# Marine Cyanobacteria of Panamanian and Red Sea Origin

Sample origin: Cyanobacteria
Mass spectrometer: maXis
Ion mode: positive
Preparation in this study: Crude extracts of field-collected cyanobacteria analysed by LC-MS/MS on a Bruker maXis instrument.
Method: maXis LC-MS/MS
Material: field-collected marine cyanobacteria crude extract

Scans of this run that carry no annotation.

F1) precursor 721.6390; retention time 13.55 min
721.645 | 100
380.317 | 46
719.629 | 17
381.323 | 15
496.289 | 15
608.409 | 14
719.615 | 14
324.140 | 13
436.261 | 12
116.071 | 11

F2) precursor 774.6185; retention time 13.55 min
774.629 | 100
497.309 | 90
772.592 | 73
221.079 | 64
267.086 | 60
313.274 | 51
249.076 | 48
522.376 | 43
185.044 | 40
771.626 | 37

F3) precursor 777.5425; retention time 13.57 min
777.552 | 100
775.537 | 34
775.631 | 19
521.311 | 18
774.634 | 17
221.080 | 14
236.150 | 12
774.564 | 11
505.353 | 9
516.403 | 9

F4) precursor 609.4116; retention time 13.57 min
609.416 | 100
606.428 | 9
224.176 | 8
368.903 | 8
441.227 | 6
332.282 | 6
314.278 | 5
607.584 | 5

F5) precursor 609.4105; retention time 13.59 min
609.418 | 100
441.234 | 4
547.951 | 3
370.218 | 3
606.507 | 3
439.367 | 3
296.255 | 3
601.126 | 2
369.200 | 2
442.230 | 2

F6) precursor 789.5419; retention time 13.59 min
789.548 | 100
677.421 | 20
787.589 | 20
786.589 | 16
530.439 | 14
236.152 | 11
678.430 | 9
280.085 | 9
207.104 | 7
617.405 | 7

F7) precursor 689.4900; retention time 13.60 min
689.496 | 100
577.370 | 25
579.392 | 10
465.243 | 9
687.517 | 8
685.498 | 8
352.281 | 8
129.101 | 5
578.388 | 5
629.446 | 5

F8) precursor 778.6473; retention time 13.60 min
778.654 | 100
776.636 | 25
252.145 | 18
221.081 | 12
775.632 | 11
516.402 | 10
291.138 | 10
500.401 | 8
514.408 | 8
474.372 | 8

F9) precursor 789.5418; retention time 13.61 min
789.550 | 100
786.588 | 24
530.442 | 16
787.591 | 16
677.425 | 15
279.087 | 14
617.405 | 11
236.148 | 10
297.098 | 10
729.531 | 9

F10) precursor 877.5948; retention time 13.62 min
875.584 | 100
213.148 | 61
195.138 | 57
227.164 | 44
863.586 | 30
553.283 | 28
323.112 | 27
873.628 | 22
139.110 | 18
877.590 | 18

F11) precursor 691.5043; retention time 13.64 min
691.513 | 100
689.498 | 53
577.375 | 19
579.387 | 18
465.251 | 14
352.282 | 11
578.383 | 10
580.393 | 10
380.311 | 9
116.069 | 7

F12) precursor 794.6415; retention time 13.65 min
790.554 | 100
791.561 | 72
792.557 | 37
791.660 | 23
794.649 | 19
279.088 | 18
618.402 | 18
790.660 | 17
530.441 | 11
730.524 | 11

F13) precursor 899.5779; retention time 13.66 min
899.586 | 100
227.164 | 27
213.149 | 18
195.138 | 17
209.154 | 14
878.609 | 9
895.639 | 8
228.168 | 8
896.631 | 7
440.307 | 7

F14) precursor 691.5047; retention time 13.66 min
691.510 | 100
689.501 | 24
579.388 | 19
580.382 | 16
577.378 | 7
467.261 | 4
688.587 | 4
236.150 | 4
466.242 | 3
355.151 | 3

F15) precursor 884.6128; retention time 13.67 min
884.623 | 100
213.146 | 20
195.139 | 18
863.587 | 17
880.606 | 17
881.621 | 14
825.617 | 13
591.267 | 13
824.609 | 12
374.158 | 12

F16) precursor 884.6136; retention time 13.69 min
884.623 | 100
824.598 | 15
374.159 | 14
227.163 | 10
213.149 | 9
328.153 | 9
609.268 | 9
139.107 | 8
284.165 | 8
195.139 | 7

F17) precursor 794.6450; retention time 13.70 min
790.557 | 100
791.561 | 53
792.563 | 34
279.087 | 26
791.662 | 24
794.656 | 23
790.654 | 21
730.530 | 17
792.657 | 16
618.405 | 14

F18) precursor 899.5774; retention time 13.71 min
899.589 | 100
227.164 | 23
195.138 | 11
895.634 | 10
213.149 | 9
896.635 | 9
878.610 | 8
209.155 | 8
153.127 | 7
139.113 | 6

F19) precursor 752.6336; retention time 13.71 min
752.642 | 100
750.619 | 25
709.380 | 10
749.675 | 9
501.399 | 7
488.394 | 7
500.394 | 6
236.150 | 5
489.406 | 5
710.388 | 5

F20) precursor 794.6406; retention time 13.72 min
790.557 | 100
791.558 | 71
791.658 | 41
790.646 | 32
792.561 | 31
279.090 | 24
792.659 | 22
678.420 | 18
512.418 | 16
280.087 | 14

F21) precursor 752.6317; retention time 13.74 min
752.640 | 100
750.623 | 32
709.387 | 12
236.147 | 11
488.389 | 10
500.395 | 7
474.378 | 7
749.663 | 7
711.380 | 7
669.502 | 6

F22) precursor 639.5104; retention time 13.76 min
639.516 | 100
391.134 | 8
637.448 | 6

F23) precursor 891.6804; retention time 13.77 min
227.163 | 100
213.148 | 85
195.137 | 46
209.154 | 40
877.607 | 35
439.306 | 33
153.125 | 16
228.166 | 16
888.650 | 16
139.111 | 13

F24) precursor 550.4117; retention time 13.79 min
550.415 | 100
458.352 | 40
133.064 | 22
171.112 | 20
203.142 | 20
157.102 | 18
133.099 | 17
191.145 | 17
183.118 | 15
239.180 | 15

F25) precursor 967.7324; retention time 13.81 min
967.742 | 100
847.703 | 27
727.656 | 23
848.704 | 18
728.660 | 8
849.706 | 8
729.659 | 4
850.698 | 3
593.156 | 3
686.306 | 3

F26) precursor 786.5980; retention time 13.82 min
279.086 | 100
233.081 | 32
786.602 | 26
297.099 | 26
236.152 | 22
251.090 | 21
729.523 | 20
617.399 | 18
530.428 | 17
205.084 | 16

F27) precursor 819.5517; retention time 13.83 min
819.560 | 100
537.298 | 19
550.404 | 12
817.643 | 9
816.692 | 7
538.310 | 6
392.281 | 6
644.529 | 5
475.306 | 5
662.545 | 5

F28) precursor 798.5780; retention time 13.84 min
798.586 | 100
794.640 | 16
687.460 | 15
796.650 | 13
686.456 | 10
794.543 | 9
339.286 | 9
145.102 | 8
574.333 | 8
462.201 | 8

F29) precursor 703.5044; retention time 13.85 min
703.514 | 100
591.385 | 23
479.265 | 14
480.262 | 7
592.400 | 7
472.359 | 6
593.391 | 6
367.138 | 5
461.255 | 5
236.150 | 4

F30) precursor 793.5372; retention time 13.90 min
793.546 | 100
790.658 | 24
511.287 | 15
791.662 | 15
530.440 | 14
790.572 | 12
236.154 | 12
791.583 | 11
537.297 | 11
789.653 | 10
